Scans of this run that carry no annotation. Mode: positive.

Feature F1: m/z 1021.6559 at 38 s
945.033 100
943.960 77
157.021 54
450.777 49
945.013 48
287.126 41
691.711 37
107.970 36
944.996 36
739.883 34
102.006 31
767.563 30
142.031 5

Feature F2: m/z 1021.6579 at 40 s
944.014 100
139.818 60
943.955 57
943.778 47
175.029 35
944.988 34
987.908 25
828.625 24
801.674 23
785.734 21
940.821 20
543.706 17
177.028 15
914.839 15
160.209 10
927.481 9
359.796 5
943.100 5

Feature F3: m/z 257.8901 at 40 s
152.965 100
119.085 63
134.954 47
164.965 43
234.945 41
197.972 38
162.974 34
181.079 33
168.922 32
168.964 32
115.918 31
100.083 13

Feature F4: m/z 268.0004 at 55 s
136.051 100
150.076 22
132.874 21
148.057 20
137.056 20
226.061 20
178.063 19
107.043 18
100.951 16
175.053 15
109.040 14
174.059 13
103.029 12
202.036 12
138.048 8
155.164 7

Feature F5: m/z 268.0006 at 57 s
136.051 100
178.052 45
110.067 33
185.124 32
136.075 32
202.059 30
192.008 28
232.085 28
137.057 27
118.041 26
147.972 26
178.081 25
185.042 25
145.030 24
242.183 24
103.037 23
205.083 23
177.060 22
109.042 21
150.066 21
136.975 21
123.057 18
182.913 18
136.959 18
188.041 16
148.045 9
135.933 8

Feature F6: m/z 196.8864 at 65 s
156.966 100
174.970 85
138.953 71
134.947 50
146.918 48
159.052 47
158.954 41
155.066 40
120.953 37
107.008 32
177.187 10

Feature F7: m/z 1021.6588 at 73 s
943.994 100
132.991 48
173.031 46
513.864 46
607.061 40
945.006 40
667.749 35
433.145 28
832.995 28
537.772 26
943.958 26
789.989 24
842.095 21
681.769 11
275.998 5
361.256 5
657.018 5

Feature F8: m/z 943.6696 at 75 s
294.104 100
560.658 93
314.891 89
507.015 82
567.853 78
504.960 73
652.759 71
582.814 69
709.722 69
351.146 67
431.779 62
523.760 51
700.932 42
667.764 40
588.937 20
295.240 11

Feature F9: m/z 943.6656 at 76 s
599.708 100
502.856 76
669.745 60
706.698 49
937.550 38
818.548 29
178.070 11
329.405 11
934.764 11

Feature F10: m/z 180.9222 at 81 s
101.006 100
134.944 35

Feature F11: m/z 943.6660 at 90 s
622.702 100
820.828 91
558.756 89
660.011 84
810.516 84
739.039 75
641.894 59
545.759 57
712.738 50

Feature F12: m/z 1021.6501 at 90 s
943.975 100
1001.931 31
523.105 30
532.041 28
944.089 28
943.619 27
123.942 26
810.880 26
636.695 22
762.944 19
945.001 19
878.633 16
635.757 12
825.065 10
946.041 10
944.151 7

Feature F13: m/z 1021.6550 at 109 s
943.979 100
374.939 37
648.871 37
504.791 36
947.008 36
832.076 29
867.600 28
858.036 27
802.677 25
101.001 22
945.037 21
890.346 20
581.705 18
727.655 18
745.703 18
931.740 17
923.835 10

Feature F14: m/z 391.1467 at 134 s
149.026 100
305.785 59
306.332 59
162.943 56
128.962 40
157.832 21
242.072 16
115.976 6

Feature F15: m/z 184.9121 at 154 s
100.929 100
154.898 39
116.977 33
156.981 33
98.965 30
98.933 25
123.084 23

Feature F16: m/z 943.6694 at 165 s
709.235 100
654.760 59
449.780 50
697.217 50
625.669 45
584.931 36
735.674 11

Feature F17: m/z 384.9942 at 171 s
289.105 100
303.878 92
231.876 86
145.095 84
288.093 73
313.219 25
291.693 20
251.902 10
298.177 10

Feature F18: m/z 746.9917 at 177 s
385.123 100
386.139 20
294.938 19
165.909 18
189.085 17
132.986 17
602.759 16
287.081 16
289.098 15
321.191 14
288.885 13
662.175 11
288.102 10
374.935 9
387.858 9
382.219 8
625.789 8

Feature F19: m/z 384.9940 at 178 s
288.096 100
287.078 51
203.811 34
204.847 28
213.104 26
306.106 25
159.117 22
326.923 22
219.971 21
323.231 21
286.849 20
379.721 19
289.093 17
168.064 13
98.973 11
120.018 8
284.052 6

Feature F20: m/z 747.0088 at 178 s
385.124 100
148.081 48
307.148 40
366.333 30
135.007 29
392.892 29
471.949 27
237.765 24
307.120 24
386.130 22
306.033 22
606.008 20
288.108 19
137.015 18
506.886 17
532.749 17
303.968 16
476.192 14
501.100 13
503.321 12
502.544 10
498.137 9
352.375 9
384.952 9
388.294 7
389.185 6

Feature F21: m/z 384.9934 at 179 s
288.095 100
287.083 46
256.188 44
120.016 29
333.964 29
289.106 27
257.074 26
366.219 24
334.859 23
357.120 22
306.120 20
164.916 19
257.107 15

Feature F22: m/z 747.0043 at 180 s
385.127 100
422.869 47
560.805 47
613.385 46
450.921 41
289.102 40
287.085 37
488.800 37
745.187 37
463.937 34
158.967 32
386.134 31
288.095 29
404.056 29
128.887 27
494.807 26
461.741 24
381.411 22
417.882 21
365.123 18
386.210 15
438.952 15
317.881 5
446.955 5

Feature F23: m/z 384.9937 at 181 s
288.100 100
275.929 46
154.982 42
238.878 40
244.239 40
121.026 38
287.094 38
306.106 38
201.081 38
268.743 38
273.926 38
241.116 35
267.092 35
198.917 34
254.903 34
307.281 34
355.111 32
203.968 32
210.951 30
187.060 29
257.081 29
264.875 28
313.219 27
334.331 27
227.050 27
271.078 26
347.268 26
305.852 25

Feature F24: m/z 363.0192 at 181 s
201.090 100
145.067 42
189.090 35
189.170 35
202.108 35
173.099 31
208.090 31
299.123 30
183.074 29
157.123 28
240.095 28
265.121 28
296.883 28
103.058 27
154.069 26
230.085 26
190.096 25
211.115 25
235.076 25
198.093 25
239.104 25
247.090 25
212.094 24
111.048 23
153.073 23
158.929 23
159.075 23
187.068 23

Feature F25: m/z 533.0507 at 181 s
385.129 100
288.098 36
366.879 33
358.815 31
386.130 30
383.117 28
367.085 26
308.063 23
289.095 21
222.969 19
294.877 19
306.131 18
412.833 16
248.917 15
326.947 14
332.896 14
334.896 14
429.030 13
197.057 13
290.112 11
323.321 11
350.096 10
287.089 9
435.016 9
387.397 6

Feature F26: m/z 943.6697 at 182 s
707.127 100
699.196 98
738.839 98
386.469 93
684.642 88
524.731 85
826.209 85
829.977 85
659.321 82
644.731 72
763.813 72
484.777 70
646.698 70
699.775 67
623.780 65
799.894 65
442.926 60
713.031 57
732.108 55
795.818 48
452.998 45
413.816 37
705.055 23
768.699 12

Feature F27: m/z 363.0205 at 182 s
201.092 100
155.093 50
271.094 48
131.091 47
267.101 44
345.138 43
129.068 40
195.120 40
141.070 39
173.102 37
237.119 37
105.074 37
134.104 37
183.079 37
230.092 37
263.099 37
275.976 37
107.085 36
202.088 35
285.119 35
167.137 34
174.070 34
198.878 34
145.096 33
212.117 33
186.201 32
211.121 32
209.136 31

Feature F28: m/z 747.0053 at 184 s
385.126 100
288.096 70
386.119 53
172.153 31
467.803 29
636.254 29
515.851 27
216.060 25
693.932 25
287.041 24
260.025 22
473.984 21
432.802 20
495.883 20
403.768 20
677.049 20
298.906 19
331.310 19
560.173 19
619.161 18
390.812 16
541.758 16
299.085 16
394.855 15
568.836 15
537.749 12
636.394 10
537.593 9

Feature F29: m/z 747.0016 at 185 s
385.125 100
288.094 36
287.101 28
386.119 28
485.163 17
546.922 15
287.081 13
331.039 13
383.929 13
295.143 13
133.934 12
306.109 12
510.086 12
384.105 12
267.189 11
427.132 11
481.942 11
290.874 10
363.156 9
412.258 9
639.511 9
383.126 9
482.842 9
211.066 8
291.095 8
389.181 8
355.906 8
387.126 8

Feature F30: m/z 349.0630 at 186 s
206.983 100
101.059 78
251.915 75
186.092 73
329.184 73
132.959 72
184.129 68
286.054 62
121.100 60
273.031 60
244.989 52
346.874 42
310.878 40
294.966 33
191.116 20
219.010 8

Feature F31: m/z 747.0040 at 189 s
385.125 100
386.128 39
279.255 20
397.057 20
438.506 20
289.112 19
735.693 18
306.106 16
509.951 16
611.951 16
440.734 16
652.745 16
387.126 16
253.995 15
562.078 15
215.826 15
382.344 15
323.385 15
300.905 14
350.662 14
619.829 14
217.047 13
541.226 13
288.100 13
695.028 13
305.045 12
584.835 12
207.981 11

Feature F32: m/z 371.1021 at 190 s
189.101 100
130.979 45
192.074 45
157.031 42
118.064 40
150.040 40
188.115 39
233.069 38
218.889 36
314.114 36
350.050 35
227.998 33
285.913 29
328.956 22
165.049 13
102.056 8
116.013 5

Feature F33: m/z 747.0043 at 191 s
385.123 100
386.132 43
288.091 25
287.097 24
468.841 14
537.311 13
202.031 13
385.022 13
503.843 13
503.155 12
363.816 12
384.101 11
482.011 11
120.018 11
383.988 11
447.815 11
394.989 10
384.963 10
660.169 10
547.760 9
612.049 9
383.111 9
434.016 9
226.906 9
129.885 8
362.939 8
415.781 8
387.110 7

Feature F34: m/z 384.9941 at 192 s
288.099 100
289.098 43
287.087 26
257.086 23
290.108 19
335.191 18
356.121 17
121.024 16
144.942 16
288.063 15
106.076 15
210.052 14
201.118 14
231.101 14
120.021 13
182.079 13
243.092 13
306.096 13
240.956 12
197.958 11
234.944 11
289.122 11
289.819 11
306.122 10
249.074 9
255.100 9
285.751 9
174.921 9

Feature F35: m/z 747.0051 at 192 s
385.125 100
288.097 23
387.139 18
287.091 15
386.125 12
610.308 11
385.304 10
107.966 9
289.093 9
348.143 9
139.119 9
219.986 9
384.776 8
252.275 7
700.691 7
480.802 7
128.935 7
193.124 7
306.106 7
385.182 7
130.033 7
290.108 7
462.258 7
178.850 6
280.837 6
465.890 6
376.826 6
222.963 6

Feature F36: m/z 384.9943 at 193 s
288.095 100
306.107 35
257.078 26
287.086 21
252.130 16
307.103 16
340.220 16
137.927 15
154.985 14
284.719 14
185.037 13
151.977 12
199.077 12
380.653 12
182.077 12
321.080 11
366.425 11
120.018 11
251.170 11
289.102 11
383.064 11
321.991 10
226.082 9
269.053 9
323.217 9
309.364 9
211.072 9
156.007 7

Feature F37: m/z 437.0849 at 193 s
307.933 100
329.960 87
263.971 80
323.109 80
188.929 78
287.899 76
395.195 71
296.019 65
232.137 64
270.881 64
410.857 62
337.867 58
299.037 47
319.200 44
387.083 42
346.396 36
355.359 35
269.272 27
209.799 20
298.994 9

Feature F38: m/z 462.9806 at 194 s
385.130 100
288.094 29
287.086 27
257.078 14
324.940 13
386.129 12
198.990 11
334.845 11
306.144 11
387.130 11
360.132 10
211.063 10
208.917 9
242.977 9
321.052 9
321.209 8
307.113 7
342.934 7
246.999 6
384.183 6
306.103 6
387.001 6
388.357 6
291.166 5
297.185 5
383.088 4

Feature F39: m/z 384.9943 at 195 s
288.094 100
306.102 24
287.092 23
289.095 19
257.082 16
222.057 13
282.126 13
159.977 13
201.050 13
204.047 12
307.112 11
328.732 11
229.075 11
179.913 10
210.018 10
211.057 10
227.050 9
285.045 9
286.903 9
290.104 9
292.115 9
233.069 9
135.116 8
230.089 8
291.180 8
197.840 8
228.934 8
164.987 7

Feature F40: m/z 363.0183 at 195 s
201.088 100
202.093 92
247.096 85
159.082 80
145.097 64
171.081 56
173.093 54
231.097 47
225.091 47
229.082 42
197.098 42
236.071 39
146.072 38
233.083 38
254.128 38
309.111 37
187.082 35
98.914 35
142.079 35
188.109 34
240.099 34
268.104 33
281.100 33
144.060 33
147.078 33
253.114 33
163.152 32
282.109 32

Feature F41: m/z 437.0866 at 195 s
209.050 100
350.897 74
287.885 69
279.974 68
355.085 60
435.240 57
190.948 54
161.977 52
249.945 52
391.272 51
179.956 37
307.267 34
307.333 25
345.844 23
170.111 8

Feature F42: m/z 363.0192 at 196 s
201.091 100
187.074 50
159.081 48
173.094 46
247.097 42
202.097 42
230.092 35
211.074 30
145.102 29
182.074 25
131.084 24
145.068 24
188.080 23
171.081 22
248.096 22
199.074 21
189.088 21
233.076 21
219.103 21
117.074 21
203.101 20
215.075 19
229.091 19
174.071 19
197.092 19
209.094 17
173.064 17
328.148 17

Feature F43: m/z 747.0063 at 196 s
385.126 100
288.096 24
386.128 17
387.125 6
289.107 4

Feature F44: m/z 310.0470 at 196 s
189.100 100
117.058 50
163.162 49
164.913 46
146.095 43
128.068 39
119.069 36
163.943 35
203.095 35
121.082 34
144.081 33
118.067 32
142.119 31
258.893 31
153.055 28
147.102 24

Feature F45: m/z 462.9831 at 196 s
385.125 100
288.096 48
287.093 44
386.128 26
220.964 16
148.107 15
449.248 13
306.109 13
280.857 12
318.887 12
383.391 12
289.088 11
297.912 10
460.325 10
261.896 10
385.721 10
230.097 10
300.967 9
419.111 9
346.207 8
385.252 8
241.051 8
381.772 7
385.920 7
386.237 7
276.994 7
340.083 7
384.862 6

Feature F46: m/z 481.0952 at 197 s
385.123 100
479.253 81
146.109 72
258.986 68
361.129 67
345.241 65
372.834 64
333.000 61
479.162 58
232.064 55
336.189 51
236.065 33
420.090 33
368.718 14

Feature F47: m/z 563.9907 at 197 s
385.127 100
386.134 31
481.255 22
289.088 22
137.894 20
172.989 20
287.824 18
322.994 18
452.875 18
287.074 17
330.123 17
164.150 16
120.014 16
383.118 15
212.999 14
362.022 14
164.844 13
380.850 13
387.137 13
306.099 11
527.200 11
288.092 10
401.100 10
327.125 10
319.381 9
384.830 8
286.071 6
290.050 6

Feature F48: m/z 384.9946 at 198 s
288.095 100
287.088 46
306.108 25
289.099 22
257.069 11
120.018 11
288.006 10
152.074 9
290.097 9
261.049 8
265.065 8
357.266 8
180.089 8
222.921 8
356.684 7
113.026 7
121.029 7
286.209 7
200.982 7
225.215 7
306.245 7
213.074 6
262.970 6
232.993 6
271.087 6
211.074 6
278.181 6
383.109 6

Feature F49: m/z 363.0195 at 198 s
201.090 100
187.075 65
173.096 62
229.083 45
253.121 43
247.099 42
230.091 40
145.101 36
159.079 31
202.098 30
145.064 29
183.080 28
188.085 26
235.111 24
146.073 23
156.094 22
263.106 22
175.109 20
191.108 19
158.072 18
155.085 18
161.095 18
169.104 17
212.075 17
181.105 17
219.099 16
174.068 16
115.055 15

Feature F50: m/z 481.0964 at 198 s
253.063 100
375.324 75
335.055 74
285.048 72
188.019 66
396.783 66
286.293 64
331.183 64
292.870 61
433.125 61
317.059 57
409.132 54
340.109 52
205.040 49
287.088 48
201.098 46
311.035 46
374.126 44
339.078 41
303.853 36
343.052 26
318.109 25
343.081 21
342.142 18
263.147 13
222.032 8

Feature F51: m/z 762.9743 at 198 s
401.095 100
403.103 47
402.115 42
628.121 33
446.964 30
363.007 25
173.078 23
534.937 23
593.142 23
612.191 22
530.692 22
386.138 21
368.909 18
274.948 18
472.943 18
263.192 17
479.951 16
385.131 16
605.047 16
304.061 15
404.099 15
407.089 15
501.982 14
401.259 14
275.797 14
491.734 12
469.875 10
403.283 8

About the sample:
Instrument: maXis
Run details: material: natural product library compound MLS000517276; method: Bruker maXis qTOF, positive ESI, C18 reversed phase LC-MS/MS; run type: standard
Project: NIH Natural Products Library
Repository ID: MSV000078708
